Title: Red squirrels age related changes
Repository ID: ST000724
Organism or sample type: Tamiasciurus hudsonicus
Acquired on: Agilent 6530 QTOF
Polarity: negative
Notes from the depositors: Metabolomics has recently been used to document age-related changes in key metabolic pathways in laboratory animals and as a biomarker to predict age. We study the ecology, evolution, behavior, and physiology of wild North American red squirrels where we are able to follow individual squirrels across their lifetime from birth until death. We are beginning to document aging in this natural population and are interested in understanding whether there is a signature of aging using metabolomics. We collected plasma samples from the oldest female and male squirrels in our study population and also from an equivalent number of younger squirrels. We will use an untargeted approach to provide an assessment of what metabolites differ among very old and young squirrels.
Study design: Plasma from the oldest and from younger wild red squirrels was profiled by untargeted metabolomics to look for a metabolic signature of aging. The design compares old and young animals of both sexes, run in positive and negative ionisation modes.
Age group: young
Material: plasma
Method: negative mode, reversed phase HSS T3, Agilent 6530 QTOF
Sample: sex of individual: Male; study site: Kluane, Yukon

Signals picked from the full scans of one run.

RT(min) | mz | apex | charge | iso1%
26.31 | 132.870 | 1.4e3 | - | -
26.31 | 448.893 | 1.4e3 | 1 | 46
26.31 | 268.849 | 1.2e3 | - | -
26.31 | 201.882 | 1.0e3 | - | -
26.32 | 132.942 | 4.9e3 | - | -
26.32 | 885.557 | 1.8e3 | - | -
26.32 | 242.944 | 1.3e3 | - | -
26.34 | 860.543 | 2.4e3 | - | -
26.34 | 188.903 | 1.3e3 | - | -
26.34 | 883.536 | 1.3e3 | - | -
26.34 | 199.851 | 1.1e3 | - | -
26.35 | 833.521 | 1.0e3 | - | -
26.36 | 201.886 | 1.4e3 | - | -
26.36 | 284.878 | 2.1e3 | - | -
26.37 | 859.538 | 4.0e3 | - | -
26.37 | 183.856 | 1.6e3 | - | -
26.37 | 466.308 | 1.3e3 | 1 | 29
26.38 | 230.870 | 2.7e3 | 1 | 22
26.39 | 249.844 | 1.6e3 | - | -
26.39 | 871.544 | 1.1e3 | - | -
26.40 | 200.859 | 2.5e3 | - | -
26.41 | 182.902 | 1.4e3 | - | -
26.41 | 830.589 | 1.3e3 | - | -
26.43 | 102.934 | 3.0e3 | - | -
26.43 | 583.281 | 1.2e3 | - | -
26.44 | 812.572 | 1.2e3 | 1 | 66
26.44 | 149.918 | 1.1e3 | - | -
26.45 | 102.954 | 2.1e3 | - | -
26.45 | 138.894 | 2.0e3 | - | -
26.45 | 174.881 | 1.2e3 | - | -
26.45 | 148.928 | 1.1e3 | - | -
26.46 | 890.617 | 1.5e3 | 1 | 73
26.46 | 221.903 | 1.3e3 | - | -
26.46 | 194.924 | 1.2e3 | - | -
26.46 | 954.600 | 1.1e3 | - | -
26.47 | 173.929 | 5.9e3 | - | -
26.47 | 818.629 | 5.8e3 | 1 | 54
26.47 | 886.610 | 1.8e3 | - | -
26.47 | 115.955 | 1.6e3 | - | -
26.47 | 808.599 | 1.6e3 | - | -
26.48 | 917.605 | 2.6e3 | 1 | 65
26.48 | 788.535 | 1.2e3 | - | -
26.49 | 967.634 | 2.8e3 | 1 | 66
26.49 | 798.563 | 2.5e3 | 1 | 48
26.49 | 132.869 | 1.3e3 | - | -
26.49 | 866.553 | 1.1e3 | 1 | 50
26.50 | 821.631 | 5.6e3 | 1 | 50
26.50 | 889.614 | 2.5e3 | - | -
26.50 | 985.592 | 1.1e3 | - | -
26.51 | 102.940 | 3.1e3 | - | -
26.51 | 957.606 | 1.5e3 | 1 | 72
26.51 | 961.615 | 1.1e3 | 1 | 65
26.51 | 338.903 | 1.1e3 | - | -
26.51 | 780.591 | 2.0e3 | 1 | 43
26.51 | 255.233 | 1.2e3 | - | -
26.52 | 173.926 | 5.8e3 | - | -
26.52 | 173.957 | 3.9e3 | - | -
26.52 | 732.577 | 1.1e3 | - | -
26.53 | 830.573 | 1.0e3 | - | -
26.53 | 884.632 | 1.0e3 | - | -
26.55 | 132.870 | 1.6e3 | - | -
26.55 | 230.872 | 1.3e3 | - | -
26.55 | 448.890 | 1.2e3 | 1 | 47
26.57 | 102.942 | 2.8e3 | - | -
26.57 | 750.532 | 1.5e3 | - | -
26.57 | 654.559 | 1.1e3 | 1 | 52
26.57 | 778.576 | 1.1e3 | 1 | 53
26.58 | 834.625 | 3.0e3 | 1 | 53
26.58 | 159.947 | 2.0e3 | - | -
26.59 | 348.953 | 1.7e3 | - | -
26.59 | 188.904 | 1.0e3 | - | -
26.61 | 209.920 | 1.2e3 | - | -
26.61 | 162.840 | 1.0e3 | - | -
26.62 | 926.663 | 3.5e3 | 1 | 30
26.62 | 915.634 | 2.2e3 | 1 | 51
26.62 | 943.622 | 2.0e3 | 1 | 63
26.62 | 230.878 | 1.0e3 | - | -
26.63 | 925.662 | 5.2e3 | 1 | 55
26.63 | 847.644 | 4.6e3 | 1 | 58
26.63 | 993.654 | 2.5e3 | 1 | 57
26.63 | 630.560 | 1.7e3 | 1 | 48
26.63 | 138.897 | 1.7e3 | - | -
26.63 | 983.619 | 1.2e3 | 1 | 75
26.63 | 148.934 | 1.1e3 | - | -
26.64 | 726.535 | 2.3e3 | 1 | 52
26.65 | 283.264 | 1.0e3 | - | -
26.67 | 448.895 | 1.1e3 | - | -
26.67 | 971.657 | 1.0e3 | 1 | 65
26.68 | 754.573 | 1.3e3 | - | -
26.68 | 583.280 | 1.2e3 | - | -
26.69 | 188.901 | 1.3e3 | - | -
26.71 | 674.585 | 4.7e3 | 1 | 46
26.71 | 188.904 | 1.2e3 | - | -
26.71 | 776.551 | 1.1e3 | 1 | 60
26.71 | 684.614 | 2.2e3 | 1 | 48
26.71 | 242.943 | 1.4e3 | - | -
26.72 | 164.924 | 1.9e3 | - | -
26.72 | 768.564 | 1.1e3 | 1 | 56
26.72 | 255.231 | 1.0e3 | - | -
26.73 | 862.564 | 1.0e3 | - | -
